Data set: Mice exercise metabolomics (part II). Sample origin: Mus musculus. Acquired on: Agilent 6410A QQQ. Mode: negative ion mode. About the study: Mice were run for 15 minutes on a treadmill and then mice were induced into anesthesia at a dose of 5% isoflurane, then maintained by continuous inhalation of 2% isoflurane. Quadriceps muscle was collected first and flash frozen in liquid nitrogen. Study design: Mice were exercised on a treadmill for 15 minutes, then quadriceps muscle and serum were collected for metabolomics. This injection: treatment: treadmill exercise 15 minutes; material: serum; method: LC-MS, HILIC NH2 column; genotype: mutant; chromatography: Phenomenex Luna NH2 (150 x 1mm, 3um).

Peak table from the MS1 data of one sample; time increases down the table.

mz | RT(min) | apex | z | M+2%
143.107 | 15.94 | 1.1e3 | - | -
173.043 | 15.94 | 8.3e2 | - | -
203.091 | 15.96 | 2.3e3 | - | -
116.964 | 15.96 | 1.2e3 | - | -
229.136 | 15.96 | 9.4e2 | - | -
211.059 | 15.99 | 2.3e3 | - | -
339.039 | 15.99 | 9.2e2 | - | -
307.087 | 16.01 | 1.0e3 | - | -
129.029 | 16.02 | 3.8e3 | - | -
193.065 | 16.02 | 9.8e2 | - | -
220.898 | 16.04 | 1.4e3 | - | -
61.001 | 16.04 | 1.3e3 | - | -
651.104 | 16.04 | 1.2e3 | - | -
300.059 | 16.04 | 1.2e3 | - | -
199.815 | 16.04 | 1.2e3 | - | -
687.075 | 16.04 | 8.2e2 | - | -
160.852 | 16.06 | 1.5e3 | - | -
177.050 | 16.06 | 1.5e3 | - | -
136.903 | 16.06 | 1.3e3 | - | -
600.118 | 16.07 | 2.6e3 | 1 | -
117.029 | 16.07 | 2.3e3 | - | -
629.136 | 16.07 | 1.0e3 | - | -
94.990 | 16.07 | 9.5e2 | - | -
236.873 | 16.09 | 2.0e3 | - | -
138.952 | 16.09 | 1.5e3 | - | -
285.113 | 16.09 | 1.4e3 | - | -
157.001 | 16.09 | 1.2e3 | - | -
141.026 | 16.09 | 1.1e3 | - | -
134.905 | 16.11 | 2.6e3 | - | -
74.034 | 16.11 | 2.3e3 | - | -
170.981 | 16.11 | 2.0e3 | - | -
275.034 | 16.11 | 2.0e3 | - | -
136.037 | 16.11 | 1.5e3 | - | -
236.999 | 16.11 | 1.5e3 | - | -
629.144 | 16.11 | 1.4e3 | 1 | -
241.013 | 16.11 | 9.7e2 | - | -
139.044 | 16.11 | 8.2e2 | - | -
624.058 | 16.12 | 1.1e3 | - | -
536.078 | 16.12 | 9.2e2 | - | -
115.086 | 16.14 | 1.4e3 | - | -
110.909 | 16.14 | 1.0e3 | - | -
564.071 | 16.14 | 8.5e2 | - | -
344.041 | 16.16 | 1.2e3 | - | -
112.054 | 16.16 | 1.1e3 | - | -
285.110 | 16.16 | 9.8e2 | - | -
542.076 | 16.16 | 9.7e2 | - | -
132.948 | 16.17 | 2.1e3 | - | -
258.933 | 16.17 | 8.2e2 | - | -
489.288 | 16.17 | 8.2e2 | - | -
188.991 | 16.19 | 1.5e3 | - | -
116.969 | 16.19 | 1.2e3 | - | -
143.116 | 16.19 | 9.5e2 | - | -
59.022 | 16.21 | 2.2e3 | - | -
168.991 | 16.21 | 1.7e3 | - | -
358.100 | 16.21 | 1.2e3 | - | -
171.144 | 16.21 | 8.4e2 | - | -
288.976 | 16.22 | 8.8e2 | - | -
644.035 | 16.24 | 3.6e3 | 1 | -
171.012 | 16.24 | 3.5e3 | - | -
560.086 | 16.24 | 1.6e3 | - | -
78.967 | 16.24 | 1.2e3 | - | -
476.177 | 16.24 | 1.2e3 | - | -
156.998 | 16.24 | 1.2e3 | - | -
307.002 | 16.24 | 1.0e3 | - | -
129.025 | 16.24 | 9.5e2 | - | -
256.242 | 16.24 | 9.1e2 | - | -
628.060 | 16.24 | 8.9e2 | - | -
304.949 | 16.26 | 2.3e3 | - | -
286.974 | 16.26 | 1.9e3 | - | -
138.948 | 16.26 | 1.3e3 | - | -
243.033 | 16.26 | 1.2e3 | - | -
110.904 | 16.26 | 8.9e2 | - | -
211.006 | 16.27 | 2.2e3 | - | -
533.020 | 16.27 | 8.2e2 | - | -
248.978 | 16.29 | 3.6e3 | - | -
338.978 | 16.29 | 2.3e3 | - | -
236.866 | 16.29 | 2.0e3 | - | -
340.979 | 16.29 | 1.2e3 | - | -
327.014 | 16.29 | 1.1e3 | - | -
220.890 | 16.29 | 8.7e2 | - | -
784.152 | 16.31 | 3.8e3 | 1 | 9
982.014 | 16.31 | 3.0e3 | - | -
487.289 | 16.31 | 1.7e3 | - | -
344.037 | 16.31 | 9.4e2 | - | -
264.050 | 16.31 | 8.9e2 | - | -
286.915 | 16.32 | 3.4e3 | - | -
283.269 | 16.32 | 1.9e3 | - | -
157.127 | 16.32 | 1.5e3 | - | -
822.106 | 16.32 | 1.4e3 | 1 | -
339.035 | 16.32 | 1.2e3 | - | -
258.928 | 16.32 | 1.1e3 | - | -
160.849 | 16.32 | 9.8e2 | - | -
94.987 | 16.32 | 9.2e2 | - | -
173.962 | 16.32 | 8.4e2 | - | -
349.047 | 16.32 | 8.1e2 | - | -
259.027 | 16.34 | 3.6e3 | - | -
249.041 | 16.34 | 3.6e3 | - | -
138.944 | 16.34 | 1.1e3 | - | -
304.069 | 16.34 | 9.9e2 | - | -
285.104 | 16.34 | 9.8e2 | - | -
115.080 | 16.34 | 9.1e2 | - | -
60.997 | 16.34 | 8.3e2 | - | -
127.080 | 16.36 | 3.6e3 | - | -
261.061 | 16.36 | 1.9e3 | - | -
162.842 | 16.36 | 1.4e3 | - | -
250.985 | 16.36 | 1.3e3 | - | -
463.043 | 16.36 | 8.6e2 | - | -
603.007 | 16.37 | 2.7e3 | 1 | -
241.156 | 16.41 | 2.9e3 | - | -
118.953 | 16.41 | 1.7e3 | - | -
170.906 | 16.41 | 1.5e3 | - | -
157.003 | 16.41 | 1.0e3 | - | -
187.109 | 16.41 | 8.8e2 | - | -
282.794 | 16.41 | 8.7e2 | - | -
141.028 | 16.41 | 8.3e2 | - | -
119.028 | 16.42 | 2.3e3 | - | -
138.991 | 16.42 | 8.1e2 | - | -
210.942 | 16.44 | 3.3e3 | - | -
233.933 | 16.44 | 1.3e3 | - | -
258.932 | 16.44 | 1.3e3 | - | -
248.985 | 16.46 | 3.4e3 | - | -
395.988 | 16.46 | 1.8e3 | - | -
345.099 | 16.46 | 1.4e3 | - | -
115.087 | 16.46 | 8.6e2 | - | -
209.947 | 16.47 | 8.8e2 | - | -
487.290 | 16.49 | 1.5e3 | - | -
559.075 | 16.49 | 1.1e3 | - | -
596.029 | 16.49 | 1.1e3 | - | -
210.933 | 16.52 | 3.0e3 | - | -
288.913 | 16.52 | 2.1e3 | - | -
234.924 | 16.52 | 1.1e3 | - | -
344.036 | 16.52 | 9.0e2 | - | -
108.903 | 16.52 | 9.0e2 | - | -
286.915 | 16.54 | 3.6e3 | - | -
176.048 | 16.54 | 1.1e3 | - | -
220.889 | 16.54 | 9.4e2 | - | -
136.939 | 16.57 | 1.1e3 | - | -
444.243 | 16.57 | 8.9e2 | - | -
160.846 | 16.57 | 8.1e2 | - | -
434.920 | 16.59 | 1.9e3 | - | -
248.048 | 16.59 | 1.6e3 | - | -
647.064 | 16.59 | 1.5e3 | - | -
60.997 | 16.59 | 1.4e3 | - | -
280.027 | 16.59 | 1.1e3 | - | -
436.914 | 16.59 | 1.1e3 | - | -
327.021 | 16.59 | 9.9e2 | - | -
487.285 | 16.61 | 2.1e3 | - | -
380.990 | 16.61 | 1.9e3 | - | -
134.904 | 16.61 | 1.7e3 | - | -
236.865 | 16.61 | 1.5e3 | - | -
345.017 | 16.61 | 1.2e3 | - | -
503.279 | 16.61 | 1.1e3 | 1 | -
435.009 | 16.62 | 3.2e3 | - | -
670.090 | 16.62 | 2.0e3 | - | -
457.948 | 16.62 | 1.5e3 | - | -
685.114 | 16.62 | 1.2e3 | - | -
331.110 | 16.62 | 1.1e3 | - | -
399.031 | 16.64 | 3.8e3 | - | -
421.987 | 16.64 | 3.1e3 | - | -
708.134 | 16.64 | 2.2e3 | - | -
274.057 | 16.64 | 1.9e3 | - | -
134.050 | 16.64 | 1.8e3 | - | -
424.036 | 16.64 | 1.5e3 | - | -
211.004 | 16.64 | 1.4e3 | - | -
495.917 | 16.64 | 1.4e3 | - | -
421.006 | 16.64 | 1.2e3 | - | -
731.077 | 16.64 | 1.2e3 | - | -
746.090 | 16.64 | 1.1e3 | - | -
419.034 | 16.64 | 1.1e3 | - | -
404.017 | 16.66 | 2.1e3 | 1 | -
693.120 | 16.66 | 2.1e3 | 1 | -
437.002 | 16.66 | 1.9e3 | - | -
368.042 | 16.66 | 1.6e3 | - | -
385.013 | 16.66 | 1.2e3 | - | -
493.921 | 16.66 | 1.1e3 | - | -
439.053 | 16.66 | 9.3e2 | - | -
459.944 | 16.66 | 9.1e2 | - | -
515.283 | 16.66 | 8.4e2 | - | -
383.060 | 16.66 | 8.1e2 | - | -
157.125 | 16.67 | 1.8e3 | - | -
143.111 | 16.67 | 1.2e3 | - | -
489.277 | 16.67 | 1.0e3 | - | -
330.083 | 16.67 | 8.9e2 | - | -
345.092 | 16.69 | 1.7e3 | - | -
138.944 | 16.69 | 1.5e3 | - | -
339.039 | 16.69 | 1.4e3 | - | -
160.844 | 16.69 | 1.2e3 | - | -
470.261 | 16.69 | 1.2e3 | - | -
114.928 | 16.69 | 1.0e3 | - | -
188.906 | 16.71 | 9.1e2 | - | -
389.129 | 16.71 | 8.3e2 | - | -
331.107 | 16.72 | 9.4e2 | - | -
219.849 | 16.72 | 9.1e2 | - | -
199.808 | 16.74 | 1.3e3 | - | -
255.827 | 16.74 | 1.0e3 | - | -
197.811 | 16.76 | 2.6e3 | - | -
195.813 | 16.76 | 2.4e3 | - | -
1187.696 | 16.76 | 1.9e3 | - | -
1191.374 | 16.76 | 1.7e3 | - | -
1191.482 | 16.76 | 1.5e3 | - | -
1083.156 | 16.76 | 9.8e2 | - | -
635.360 | 16.76 | 8.6e2 | - | -
1082.617 | 16.77 | 3.7e3 | - | -
1189.170 | 16.77 | 3.5e3 | - | -
116.965 | 16.77 | 1.4e3 | - | -
325.023 | 16.77 | 1.3e3 | - | -
1187.483 | 16.79 | 3.9e3 | - | -
1187.380 | 16.79 | 3.7e3 | - | -
154.942 | 16.79 | 3.6e3 | - | -
1187.575 | 16.79 | 2.6e3 | - | -
1079.534 | 16.79 | 2.4e3 | - | -
1086.131 | 16.79 | 2.2e3 | - | -
134.897 | 16.79 | 2.0e3 | - | -
997.149 | 16.79 | 1.7e3 | - | -
1195.169 | 16.79 | 1.6e3 | - | -
1191.175 | 16.81 | 2.7e3 | - | -
59.017 | 16.81 | 2.5e3 | - | -
1185.688 | 16.81 | 2.1e3 | - | -
987.894 | 16.81 | 1.5e3 | - | -
1196.982 | 16.82 | 2.5e3 | - | -
190.896 | 16.82 | 1.2e3 | - | -
193.057 | 16.82 | 8.4e2 | - | -
1183.886 | 16.84 | 2.5e3 | - | -
1197.173 | 16.84 | 1.8e3 | - | -
1195.274 | 16.84 | 1.7e3 | - | -
1199.078 | 16.86 | 2.0e3 | - | -
305.052 | 16.86 | 1.0e3 | - | -
1196.877 | 16.87 | 2.6e3 | - | -
1193.471 | 16.87 | 1.7e3 | - | -
190.893 | 16.87 | 1.3e3 | - | -
1093.338 | 16.87 | 1.2e3 | - | -
1084.988 | 16.87 | 1.1e3 | - | -
1030.003 | 16.87 | 9.3e2 | - | -
196.923 | 16.87 | 8.4e2 | - | -
442.768 | 16.89 | 9.4e2 | - | -
141.021 | 16.89 | 8.9e2 | - | -
248.973 | 16.92 | 2.2e3 | - | -
133.012 | 16.92 | 8.1e2 | - | -
306.835 | 16.94 | 1.2e3 | - | -
252.925 | 16.96 | 2.9e3 | - | -
136.926 | 16.96 | 1.2e3 | - | -
132.938 | 16.96 | 1.1e3 | - | -
294.886 | 16.96 | 1.0e3 | - | -
490.777 | 16.96 | 8.1e2 | - | -
170.904 | 16.97 | 3.9e3 | - | -
291.032 | 16.97 | 3.4e3 | - | -
272.869 | 16.97 | 1.6e3 | - | -
738.675 | 16.97 | 9.9e2 | - | -
157.124 | 16.99 | 1.7e3 | - | -
212.905 | 17.01 | 1.4e3 | - | -
172.899 | 17.02 | 1.5e3 | - | -
356.853 | 17.02 | 9.8e2 | - | -
308.827 | 17.02 | 8.8e2 | - | -
350.828 | 17.04 | 1.9e3 | - | -
156.993 | 17.04 | 1.1e3 | - | -
394.844 | 17.06 | 1.1e3 | - | -
143.110 | 17.06 | 1.0e3 | - | -
546.726 | 17.06 | 8.4e2 | - | -
312.883 | 17.07 | 2.5e3 | - | -
488.793 | 17.07 | 2.2e3 | - | -
305.048 | 17.07 | 1.6e3 | - | -
256.240 | 17.07 | 8.3e2 | - | -
156.935 | 17.09 | 2.0e3 | - | -
190.895 | 17.11 | 1.1e3 | - | -
624.726 | 17.12 | 1.3e3 | - | -
229.014 | 17.14 | 1.8e3 | - | -
640.701 | 17.14 | 1.3e3 | - | -
572.761 | 17.16 | 1.2e3 | - | -
436.829 | 17.16 | 9.0e2 | - | -
283.267 | 17.19 | 2.1e3 | - | -
118.954 | 17.19 | 1.2e3 | - | -
252.850 | 17.21 | 1.9e3 | - | -
436.821 | 17.21 | 1.1e3 | - | -
442.766 | 17.21 | 1.1e3 | - | -
136.930 | 17.21 | 9.1e2 | - | -
256.236 | 17.21 | 8.1e2 | - | -
172.901 | 17.22 | 1.7e3 | - | -
175.949 | 17.22 | 1.6e3 | - | -
820.680 | 17.22 | 1.0e3 | - | -
196.897 | 17.22 | 9.2e2 | - | -
294.884 | 17.22 | 8.9e2 | - | -
178.940 | 17.22 | 8.4e2 | - | -
724.676 | 17.24 | 1.3e3 | - | -
506.768 | 17.24 | 1.1e3 | - | -
233.040 | 17.24 | 9.6e2 | - | -
470.814 | 17.27 | 1.9e3 | - | -
508.768 | 17.27 | 1.5e3 | - | -
604.744 | 17.27 | 1.2e3 | - | -
702.719 | 17.27 | 1.2e3 | - | -
356.852 | 17.27 | 1.1e3 | - | -
237.904 | 17.27 | 8.2e2 | - | -
426.790 | 17.27 | 8.1e2 | - | -
548.815 | 17.29 | 3.7e3 | - | -
504.768 | 17.29 | 3.5e3 | - | -
412.882 | 17.29 | 2.7e3 | - | -
156.936 | 17.29 | 2.1e3 | - | -
156.989 | 17.29 | 1.1e3 | - | -
176.045 | 17.29 | 8.5e2 | - | -
472.815 | 17.29 | 8.3e2 | - | -
586.771 | 17.31 | 2.5e3 | - | -
430.856 | 17.31 | 1.8e3 | - | -
722.704 | 17.31 | 1.1e3 | - | -
490.770 | 17.31 | 1.0e3 | - | -
256.909 | 17.31 | 1.0e3 | - | -
178.886 | 17.31 | 1.0e3 | - | -
626.700 | 17.31 | 9.3e2 | - | -
472.819 | 17.31 | 9.1e2 | - | -
436.824 | 17.32 | 1.5e3 | - | -
738.677 | 17.32 | 1.3e3 | - | -
230.915 | 17.32 | 1.1e3 | - | -
134.894 | 17.32 | 8.3e2 | - | -
296.873 | 17.34 | 3.7e3 | - | -
566.789 | 17.34 | 2.1e3 | - | -
376.837 | 17.34 | 8.8e2 | - | -
492.782 | 17.34 | 8.5e2 | - | -
298.865 | 17.34 | 8.2e2 | - | -
136.933 | 17.36 | 1.3e3 | - | -
662.763 | 17.36 | 1.1e3 | - | -
474.805 | 17.36 | 1.0e3 | - | -
414.847 | 17.37 | 3.0e3 | - | -
822.652 | 17.37 | 1.1e3 | - | -
354.838 | 17.37 | 9.9e2 | - | -
171.139 | 17.37 | 8.9e2 | - | -
588.740 | 17.39 | 2.7e3 | - | -
684.746 | 17.39 | 2.2e3 | - | -
292.922 | 17.39 | 1.4e3 | - | -
550.781 | 17.41 | 2.8e3 | 1 | 20
468.811 | 17.41 | 2.4e3 | - | -
394.847 | 17.41 | 2.2e3 | - | -
154.939 | 17.41 | 2.1e3 | - | -
370.836 | 17.41 | 1.9e3 | - | -
332.880 | 17.42 | 3.9e3 | - | -
372.838 | 17.42 | 3.3e3 | - | -
374.846 | 17.42 | 2.7e3 | - | -
686.717 | 17.42 | 2.0e3 | - | -
836.652 | 17.42 | 1.3e3 | - | -
454.816 | 17.44 | 1.5e3 | - | -
256.913 | 17.44 | 8.1e2 | - | -
158.927 | 17.47 | 2.9e3 | - | -
512.815 | 17.47 | 1.6e3 | - | -
306.834 | 17.47 | 9.4e2 | - | -
312.878 | 17.49 | 2.9e3 | - | -
178.886 | 17.49 | 9.9e2 | - | -
292.867 | 17.51 | 1.1e3 | - | -
356.846 | 17.52 | 1.4e3 | - | -
316.876 | 17.52 | 1.2e3 | - | -
326.989 | 17.52 | 8.4e2 | - | -
121.032 | 17.54 | 1.1e3 | - | -
392.855 | 17.54 | 1.1e3 | - | -
291.035 | 17.56 | 3.0e3 | 1 | -
747.077 | 17.56 | 2.7e3 | 1 | 25
604.072 | 17.56 | 1.3e3 | - | -
434.824 | 17.56 | 9.6e2 | - | -
248.975 | 17.57 | 2.8e3 | - | -
229.013 | 17.57 | 2.5e3 | - | -
633.129 | 17.57 | 2.2e3 | 1 | -
294.883 | 17.57 | 1.9e3 | - | -
785.035 | 17.57 | 9.2e2 | - | -
165.022 | 17.57 | 8.7e2 | - | -
440.028 | 17.61 | 1.3e3 | - | -
272.883 | 17.62 | 3.5e3 | - | -
497.983 | 17.62 | 3.1e3 | - | -
617.320 | 17.62 | 1.6e3 | - | -
460.028 | 17.62 | 1.3e3 | - | -
997.014 | 17.62 | 1.1e3 | - | -
116.931 | 17.62 | 1.1e3 | - | -
482.013 | 17.62 | 1.1e3 | - | -
136.895 | 17.64 | 3.9e3 | - | -
435.986 | 17.64 | 2.3e3 | 1 | 54
545.264 | 17.64 | 2.1e3 | 1 | 25
384.033 | 17.64 | 1.7e3 | - | -
135.897 | 17.64 | 1.5e3 | - | -
133.015 | 17.64 | 9.3e2 | - | -
116.963 | 17.64 | 8.9e2 | - | -
473.941 | 17.64 | 8.6e2 | - | -
420.012 | 17.66 | 1.1e3 | - | -
268.902 | 17.66 | 8.1e2 | - | -
300.163 | 17.66 | 8.1e2 | - | -
138.942 | 17.67 | 9.2e2 | - | -
248.044 | 17.67 | 8.8e2 | - | -
629.355 | 17.69 | 1.3e3 | 1 | -
160.844 | 17.71 | 1.4e3 | - | -
214.911 | 17.71 | 1.1e3 | - | -
174.831 | 17.71 | 8.7e2 | - | -
433.297 | 17.72 | 1.1e3 | - | -
327.020 | 17.72 | 1.1e3 | - | -
250.985 | 17.72 | 1.1e3 | - | -
364.893 | 17.72 | 1.1e3 | - | -
176.941 | 17.72 | 9.4e2 | - | -
143.110 | 17.72 | 9.4e2 | - | -
274.054 | 17.74 | 1.5e3 | - | -
199.809 | 17.74 | 1.2e3 | - | -
209.936 | 17.74 | 1.1e3 | - | -
250.981 | 17.74 | 1.1e3 | - | -
132.871 | 17.76 | 2.4e3 | - | -
170.837 | 17.76 | 1.7e3 | - | -
136.939 | 17.76 | 1.6e3 | - | -
172.834 | 17.76 | 1.6e3 | - | -
195.814 | 17.76 | 1.4e3 | - | -
162.843 | 17.76 | 1.4e3 | - | -
